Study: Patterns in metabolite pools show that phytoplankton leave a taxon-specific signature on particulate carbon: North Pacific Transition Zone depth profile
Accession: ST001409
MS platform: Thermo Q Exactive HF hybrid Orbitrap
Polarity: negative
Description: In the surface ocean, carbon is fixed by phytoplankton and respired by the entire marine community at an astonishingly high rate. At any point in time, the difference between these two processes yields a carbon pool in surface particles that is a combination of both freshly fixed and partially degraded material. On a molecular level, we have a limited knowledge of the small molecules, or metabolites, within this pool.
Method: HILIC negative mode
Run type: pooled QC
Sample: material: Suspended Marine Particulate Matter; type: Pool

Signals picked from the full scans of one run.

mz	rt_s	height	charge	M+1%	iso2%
109.040	728	4.2e5	-	-	-
61.036	728	1.9e5	-	-	-
226.054	728	1.4e5	-	-	-
268.072	728	1.3e5	-	-	-
148.051	728	1.2e5	-	-	-
136.051	728	1.2e5	-	-	-
91.039	728	9.9e4	-	-	-
61.027	730	3.1e5	-	-	-
135.982	731	8.9e4	-	-	-
61.009	732	1.2e5	-	-	-
105.045	732	1.4e5	-	-	-
227.508	732	1.4e5	-	-	-
95.979	732	1.2e5	-	-	-
186.026	733	1.9e5	-	-	-
128.034	733	1.9e5	-	-	-
102.055	734	1.9e5	-	-	-
103.998	734	1.1e5	-	-	-
216.830	736	1.6e5	-	-	-
134.960	736	9.3e4	-	-	-
227.513	738	1.9e5	-	-	-
160.979	739	1.5e5	-	-	-
129.091	740	1.8e5	-	-	-
170.996	740	1.2e5	-	-	-
136.862	741	2.5e5	-	-	-
101.023	741	1.6e5	-	-	-
81.045	741	1.3e5	-	-	-
184.007	741	8.5e4	-	-	-
147.029	742	1.6e5	-	-	-
145.051	742	3.3e5	-	-	-
82.029	742	2.6e5	-	-	-
134.035	742	2.1e5	-	-	-
68.013	742	2.0e5	-	-	-
105.045	742	1.8e5	-	-	-
107.024	742	1.6e5	-	-	-
131.035	742	1.3e5	-	-	-
85.028	742	1.2e5	-	-	-
150.067	742	1.0e5	-	-	-
60.948	743	3.2e5	-	-	-
89.023	744	1.6e5	-	-	-
389.127	745	2.3e5	-	-	-
98.024	745	1.6e5	-	-	-
226.054	747	1.2e5	-	-	-
129.055	748	1.6e5	-	-	-
112.922	748	9.0e4	-	-	-
352.147	749	2.1e5	-	-	-
375.119	751	1.4e5	-	-	-
216.830	752	1.2e5	-	-	-
157.123	752	2.7e5	-	-	-
61.010	752	1.4e5	-	-	-
132.029	753	3.1e5	-	-	-
60.979	753	1.5e5	-	-	-
138.019	753	1.2e5	-	-	-
130.040	753	1.1e5	-	-	-
118.903	753	8.7e4	-	-	-
92.024	754	2.4e5	-	-	-
82.040	754	1.9e5	-	-	-
104.985	755	1.3e5	-	-	-
206.952	755	1.3e5	-	-	-
114.019	756	1.1e5	-	-	-
168.050	756	9.0e4	-	-	-
311.899	757	1.1e5	-	-	-
135.944	759	2.9e5	-	-	-
171.139	759	1.4e5	-	-	-
60.947	760	3.2e5	-	-	-
101.035	760	1.5e5	-	-	-
60.974	762	1.9e5	-	-	-
105.045	763	1.7e5	-	-	-
61.008	763	1.4e5	-	-	-
129.091	764	1.3e5	-	-	-
148.051	765	2.0e5	-	-	-
82.029	765	1.2e5	-	-	-
227.508	766	1.8e5	-	-	-
158.008	767	1.4e5	-	-	-
152.947	768	9.0e4	-	-	-
61.027	770	3.0e5	-	-	-
88.003	770	1.3e5	-	-	-
112.998	770	9.2e4	-	-	-
91.029	771	3.8e5	-	-	-
145.051	771	3.6e5	-	-	-
118.040	771	1.9e5	-	-	-
171.067	771	1.8e5	-	-	-
61.003	772	3.5e5	-	-	-
227.512	772	2.0e5	-	-	-
134.894	772	1.4e5	-	-	-
95.979	772	1.2e5	-	-	-
116.934	774	4.2e5	-	-	-
350.868	774	1.5e5	-	-	-
283.265	774	2.8e5	-	-	-
60.979	774	2.2e5	-	-	-
60.975	774	1.7e5	-	-	-
226.054	774	1.3e5	-	-	-
156.000	775	1.7e5	-	-	-
85.028	775	1.1e5	-	-	-
227.508	777	1.6e5	-	-	-
134.960	777	8.5e4	-	-	-
148.051	779	2.6e5	-	-	-
92.024	779	1.6e5	-	-	-
150.067	779	1.3e5	-	-	-
110.035	779	1.3e5	-	-	-
118.040	779	1.2e5	-	-	-
165.019	779	1.1e5	-	-	-
123.055	780	1.3e5	-	-	-
122.035	780	1.1e5	-	-	-
81.045	780	1.0e5	-	-	-
61.027	781	3.2e5	-	-	-
221.801	781	1.5e5	-	-	-
138.019	782	1.2e5	-	-	-
77.054	784	1.6e5	-	-	-
61.009	784	1.8e5	-	-	-
310.899	784	8.5e4	-	-	-
167.057	785	1.0e5	-	-	-
171.067	787	1.2e5	-	-	-
226.054	787	1.1e5	-	-	-
171.139	787	1.1e5	-	-	-
61.027	788	3.4e5	-	-	-
60.974	788	1.9e5	-	-	-
60.979	788	1.8e5	-	-	-
158.008	788	1.4e5	-	-	-
145.051	789	3.4e5	-	-	-
127.896	789	2.8e5	-	-	-
61.998	789	2.1e5	-	-	-
116.906	789	1.2e5	-	-	-
68.013	790	3.8e5	-	-	-
82.029	790	3.3e5	-	-	-
92.024	790	2.9e5	-	-	-
65.013	790	2.7e5	-	-	-
159.067	790	2.4e5	-	-	-
81.045	790	2.1e5	-	-	-
82.040	790	2.0e5	-	-	-
122.035	790	1.6e5	-	-	-
124.051	790	1.6e5	-	-	-
137.940	790	1.2e5	-	-	-
171.015	791	2.3e5	-	-	-
206.952	791	1.4e5	-	-	-
60.974	792	1.3e5	-	-	-
60.957	793	2.6e5	-	-	-
61.010	793	1.8e5	-	-	-
311.399	793	1.2e5	-	-	-
178.815	793	1.1e5	-	-	-
95.024	794	1.4e5	-	-	-
103.998	794	1.2e5	-	-	-
143.107	794	2.4e5	-	-	-
117.040	794	2.2e5	-	-	-
107.024	794	1.4e5	-	-	-
199.170	794	1.0e5	-	-	-
192.972	796	2.5e5	-	-	-
227.508	796	2.1e5	-	-	-
312.397	796	1.0e5	-	-	-
268.072	796	9.5e4	-	-	-
145.051	797	3.8e5	-	-	-
105.045	797	2.3e5	-	-	-
120.056	797	2.1e5	-	-	-
163.062	797	1.4e5	-	-	-
350.868	798	1.5e5	-	-	-
101.035	798	1.1e5	-	-	-
311.898	798	1.0e5	-	-	-
213.073	798	1.0e5	-	-	-
148.051	799	2.9e5	-	-	-
134.035	799	2.2e5	-	-	-
130.040	799	2.1e5	-	-	-
170.996	799	8.5e4	-	-	-
171.139	800	1.2e5	-	-	-
123.055	802	1.4e5	-	-	-
215.074	802	8.1e4	-	-	-
165.019	804	1.4e5	-	-	-
61.036	804	2.8e5	-	-	-
87.044	805	3.0e5	-	-	-
131.035	807	1.8e5	-	-	-
103.988	807	1.0e5	-	-	-
136.051	808	3.0e5	-	-	-
148.051	808	1.6e5	-	-	-
150.067	808	1.3e5	-	-	-
81.045	808	1.3e5	-	-	-
85.028	809	1.2e5	-	-	-
170.996	809	9.6e4	-	-	-
105.935	811	9.3e4	-	-	-
103.998	814	1.0e5	-	-	-
311.399	814	1.0e5	-	-	-
61.027	816	3.2e5	-	-	-
227.512	816	2.0e5	-	-	-
145.051	817	2.6e5	-	-	-
86.024	818	2.2e5	-	-	-
226.054	818	1.6e5	-	-	-
134.035	818	1.1e5	-	-	-
124.051	818	9.3e4	-	-	-
129.091	820	1.4e5	-	-	-
105.045	821	1.2e5	-	-	-
165.019	822	3.1e5	-	-	-
310.898	822	1.5e5	-	-	-
148.051	822	1.5e5	-	-	-
311.898	822	1.2e5	-	-	-
135.982	824	1.4e5	-	-	-
104.985	824	1.1e5	-	-	-
61.010	824	2.1e5	-	-	-
216.830	825	1.6e5	-	-	-
112.998	825	1.3e5	-	-	-
100.985	827	2.0e5	-	-	-
129.055	827	1.5e5	-	-	-
158.008	828	1.1e5	-	-	-
212.835	829	3.4e5	-	-	-
